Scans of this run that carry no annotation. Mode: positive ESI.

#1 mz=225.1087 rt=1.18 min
mz <- c(122.057, 122.972, 146.055, 149.097, 151.036, 152.090, 154.088, 172.051, 178.052, 182.969, 183.056, 197.070, 198.965, 201.974, 206.078, 207.081, 208.097, 225.108)
intensity <- c(57, 51, 63, 57, 51, 60, 108, 117, 94, 60, 68, 68, 80, 57, 134, 60, 51, 1000)

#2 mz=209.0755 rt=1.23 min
mz <- c(105.027, 125.021, 125.091, 149.059, 165.056, 173.084, 175.096, 184.949, 186.007, 186.962, 191.039, 198.067, 207.050, 209.076)
intensity <- c(96, 66, 59, 498, 92, 92, 53, 89, 76, 69, 79, 106, 66, 1000)

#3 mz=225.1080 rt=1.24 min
mz <- c(105.030, 111.119, 112.025, 132.041, 133.022, 133.063, 141.956, 147.048, 149.976, 159.967, 165.124, 166.094, 171.962, 182.100, 184.943, 186.080, 191.108, 200.961, 206.082, 207.104, 207.145, 208.093, 209.182, 225.109)
intensity <- c(136, 111, 55, 43, 49, 66, 47, 49, 51, 132, 36, 55, 34, 36, 38, 68, 51, 38, 104, 68, 38, 57, 51, 1000)

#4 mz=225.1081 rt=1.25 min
mz <- c(95.046, 99.042, 105.018, 109.097, 119.081, 127.072, 135.076, 141.050, 154.059, 154.942, 159.964, 161.053, 167.065, 179.044, 179.063, 182.051, 186.090, 187.096, 191.145, 204.963, 206.073, 206.115, 206.974, 207.061, 207.134, 216.233, 225.110)
intensity <- c(39, 47, 37, 39, 45, 37, 40, 35, 43, 40, 85, 43, 45, 32, 35, 55, 34, 37, 68, 32, 198, 32, 31, 113, 37, 61, 1000)

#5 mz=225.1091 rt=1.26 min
mz <- c(86.949, 87.105, 105.030, 109.026, 109.096, 113.959, 118.920, 119.940, 136.049, 159.969, 164.035, 170.039, 180.129, 183.137, 188.049, 190.131, 191.140, 193.090, 195.056, 197.010, 206.078, 209.155, 211.075, 213.981, 225.110)
intensity <- c(43, 47, 30, 47, 86, 32, 39, 36, 30, 32, 39, 41, 64, 37, 41, 58, 45, 41, 49, 39, 103, 43, 47, 43, 1000)

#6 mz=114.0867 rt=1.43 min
mz <- c(90.933, 100.937, 108.981, 114.086)
intensity <- c(79, 79, 56, 1000)

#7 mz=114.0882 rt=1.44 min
mz <- c(89.947, 90.934, 100.938, 101.109, 114.087)
intensity <- c(33, 27, 45, 48, 1000)

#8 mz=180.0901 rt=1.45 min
mz <- c(83.044, 113.034, 125.091, 144.061, 157.047, 159.032, 162.078, 171.085, 175.060, 180.092)
intensity <- c(64, 70, 81, 87, 73, 61, 173, 1000, 50, 355)

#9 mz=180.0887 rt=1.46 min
mz <- c(92.057, 104.949, 105.027, 125.088, 136.062, 143.104, 144.057, 147.041, 151.043, 151.066, 153.071, 157.970, 159.081, 161.058, 162.077, 164.067, 165.993, 168.100, 170.076, 171.083, 180.088)
intensity <- c(39, 34, 39, 83, 52, 74, 39, 42, 52, 52, 91, 64, 29, 51, 152, 52, 59, 56, 38, 892, 1000)

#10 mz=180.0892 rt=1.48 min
mz <- c(125.092, 126.095, 143.103, 144.106, 162.076, 168.089, 171.084, 171.148, 172.090, 173.080, 180.089)
intensity <- c(65, 34, 39, 44, 65, 59, 1000, 30, 30, 37, 654)

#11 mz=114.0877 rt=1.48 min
mz <- c(90.942, 97.060, 100.938, 114.088)
intensity <- c(103, 19, 28, 1000)

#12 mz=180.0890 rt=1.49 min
mz <- c(99.073, 105.030, 125.094, 133.049, 146.077, 147.057, 159.088, 160.030, 161.059, 162.081, 171.083, 173.075, 180.088)
intensity <- c(26, 34, 72, 31, 24, 24, 44, 33, 59, 59, 795, 26, 1000)

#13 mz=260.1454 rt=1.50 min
mz <- c(84.034, 86.092, 125.090, 134.994, 142.949, 143.107, 145.114, 156.959, 158.973, 160.066, 162.076, 167.081, 171.083, 180.089, 180.987, 181.094, 182.075, 189.027, 189.079, 199.065, 201.188, 215.044, 217.073, 218.075, 225.112, 229.013, 231.064, 233.050, 234.076, 237.938, 243.031, 250.076)
intensity <- c(46, 40, 129, 39, 50, 384, 33, 36, 37, 43, 139, 36, 623, 1000, 49, 50, 41, 39, 39, 80, 39, 31, 237, 39, 31, 53, 50, 41, 36, 31, 93, 39)

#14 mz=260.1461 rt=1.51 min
mz <- c(125.092, 143.105, 144.107, 162.080, 171.084, 173.075, 180.090, 183.978, 187.095, 199.064, 217.074, 235.087, 237.041, 243.037)
intensity <- c(125, 365, 54, 36, 428, 44, 1000, 30, 32, 68, 47, 49, 52, 31)

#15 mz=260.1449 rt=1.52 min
mz <- c(125.093, 143.105, 171.083, 172.088, 180.089, 181.090, 217.072, 243.034)
intensity <- c(77, 295, 502, 49, 1000, 68, 132, 74)

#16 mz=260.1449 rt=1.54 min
mz <- c(125.090, 143.103, 171.084, 180.090, 181.095, 199.066, 217.076, 243.024)
intensity <- c(78, 266, 445, 1000, 127, 80, 47, 53)

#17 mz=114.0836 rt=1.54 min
mz <- c(79.047, 90.943, 97.058, 100.942)
intensity <- c(153, 1000, 206, 229)

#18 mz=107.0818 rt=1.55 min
mz <- c(78.994, 79.049, 91.049, 97.000, 107.082)
intensity <- c(98, 168, 232, 89, 1000)

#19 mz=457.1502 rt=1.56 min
mz <- c(105.031, 105.064, 141.971, 154.934, 163.072, 178.999, 180.004, 205.066, 208.945, 209.052, 217.082, 227.004, 227.127, 235.085, 254.970, 261.104, 265.076, 266.032, 267.054, 279.034, 279.060, 284.922, 288.040, 294.012, 295.044, 296.095, 297.043, 298.050, 299.148, 300.702, 315.045, 335.142, 400.106, 422.033, 440.196, 457.148)
intensity <- c(84, 90, 59, 140, 65, 62, 103, 87, 75, 62, 84, 87, 65, 72, 78, 115, 65, 122, 75, 90, 78, 103, 87, 59, 62, 122, 1000, 112, 59, 59, 657, 72, 72, 72, 59, 134)

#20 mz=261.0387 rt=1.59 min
mz <- c(98.099, 107.077, 125.089, 126.098, 143.105, 165.989, 169.026, 171.084, 175.194, 177.042, 180.088, 181.054, 181.093, 185.987, 188.986, 199.063, 213.970, 217.024, 217.053, 217.077, 218.027, 221.067, 235.045, 242.179, 243.035, 244.035, 245.036, 245.072, 249.102, 254.014)
intensity <- c(46, 38, 36, 38, 508, 36, 34, 764, 80, 32, 1000, 70, 50, 31, 56, 138, 31, 36, 32, 133, 31, 31, 67, 32, 84, 48, 32, 39, 39, 62)

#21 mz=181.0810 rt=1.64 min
mz <- c(82.068, 90.945, 95.042, 95.970, 109.099, 115.004, 125.062, 130.997, 136.106, 141.954, 147.029, 147.074, 148.041, 148.975, 153.074, 157.032, 159.967, 165.039, 165.080, 171.022, 177.973, 181.083)
intensity <- c(95, 190, 127, 87, 103, 67, 91, 99, 111, 194, 83, 91, 214, 87, 218, 123, 377, 99, 91, 115, 190, 1000)

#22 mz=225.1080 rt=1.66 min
mz <- c(157.018, 159.970, 161.012, 166.018, 171.077, 178.093, 180.005, 189.120, 201.985, 207.101, 207.134, 220.890, 225.110)
intensity <- c(117, 53, 80, 114, 74, 120, 70, 70, 60, 60, 104, 80, 1000)

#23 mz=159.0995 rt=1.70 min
mz <- c(81.063, 86.062, 95.075, 97.061, 106.988, 112.020, 114.096, 117.922, 123.080, 125.956, 125.997, 128.957, 131.970, 133.942, 140.868, 141.089, 143.015, 151.024, 153.952)
intensity <- c(43, 43, 43, 189, 112, 81, 51, 39, 55, 37, 41, 59, 39, 63, 31, 1000, 57, 35, 59)

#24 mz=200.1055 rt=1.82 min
mz <- c(93.030, 95.044, 99.031, 99.075, 107.051, 111.076, 123.040, 125.033, 125.056, 129.086, 136.943, 139.030, 139.076, 139.107, 140.045, 141.044, 141.953, 143.102, 149.055, 151.077, 153.001, 153.087, 155.067, 160.107, 170.977, 171.103, 176.014, 176.969, 187.082, 200.105)
intensity <- c(51, 57, 53, 39, 39, 55, 47, 55, 39, 41, 47, 59, 49, 45, 386, 41, 43, 43, 65, 78, 37, 33, 267, 43, 33, 35, 61, 65, 71, 1000)

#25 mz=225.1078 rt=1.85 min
mz <- c(83.004, 95.082, 105.035, 125.022, 125.955, 133.944, 137.060, 141.953, 145.054, 149.129, 158.994, 164.039, 165.055, 166.954, 168.105, 172.948, 175.028, 182.000, 189.103, 189.131, 200.984, 201.004, 208.098, 209.081, 212.106, 214.016, 219.048, 225.111)
intensity <- c(68, 57, 43, 50, 43, 43, 60, 43, 105, 45, 68, 55, 57, 65, 90, 102, 85, 52, 43, 57, 47, 60, 75, 60, 60, 40, 52, 1000)

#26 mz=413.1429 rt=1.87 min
mz <- c(134.976, 169.085, 185.040, 203.023, 211.092, 219.100, 225.066, 225.105, 229.044, 234.990, 239.016, 242.010, 243.002, 245.041, 251.106, 260.024, 260.994, 261.111, 265.014, 265.073, 273.003, 281.072, 283.018, 297.153, 308.042, 318.181, 337.118, 340.915, 352.993, 365.119, 385.131, 395.085, 395.145, 396.212, 398.048, 413.138)
intensity <- c(64, 59, 67, 90, 104, 76, 45, 193, 53, 45, 56, 64, 84, 56, 84, 104, 45, 56, 62, 59, 53, 101, 137, 92, 64, 53, 53, 62, 48, 78, 56, 56, 48, 53, 48, 1000)

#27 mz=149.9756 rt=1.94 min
mz <- c(81.026, 105.030, 123.041, 132.007, 138.038, 149.975)
intensity <- c(45, 292, 38, 62, 57, 1000)

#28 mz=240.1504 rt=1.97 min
mz <- c(87.039, 89.054, 90.064, 105.027, 119.045, 133.083, 134.087, 140.040, 151.093, 152.091, 154.052, 163.073, 168.053, 173.077, 177.051, 177.108, 179.068, 180.907, 181.091, 183.054, 195.126, 200.070, 204.185, 205.121, 209.066, 209.094, 211.058, 213.045, 216.918, 219.032, 221.085, 221.173, 223.129, 224.133, 235.050, 240.152)
intensity <- c(49, 1000, 66, 204, 122, 848, 61, 54, 180, 112, 59, 583, 68, 49, 49, 412, 129, 47, 108, 68, 215, 49, 56, 73, 98, 59, 131, 59, 59, 56, 59, 59, 80, 56, 47, 208)

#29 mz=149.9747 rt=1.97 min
mz <- c(105.030, 105.947, 119.025, 119.928, 125.014, 131.995, 147.042, 149.974)
intensity <- c(75, 27, 29, 14, 26, 14, 17, 1000)

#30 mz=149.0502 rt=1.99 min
mz <- c(93.067, 105.028, 118.931, 123.073, 125.038, 132.975, 134.954, 139.049, 140.083)
intensity <- c(151, 1000, 125, 138, 204, 250, 191, 204, 118)

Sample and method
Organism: Homo sapiens
Acquired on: maXis
Material: skin
Clinical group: healthy
Data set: DrugMetabolism
Tags: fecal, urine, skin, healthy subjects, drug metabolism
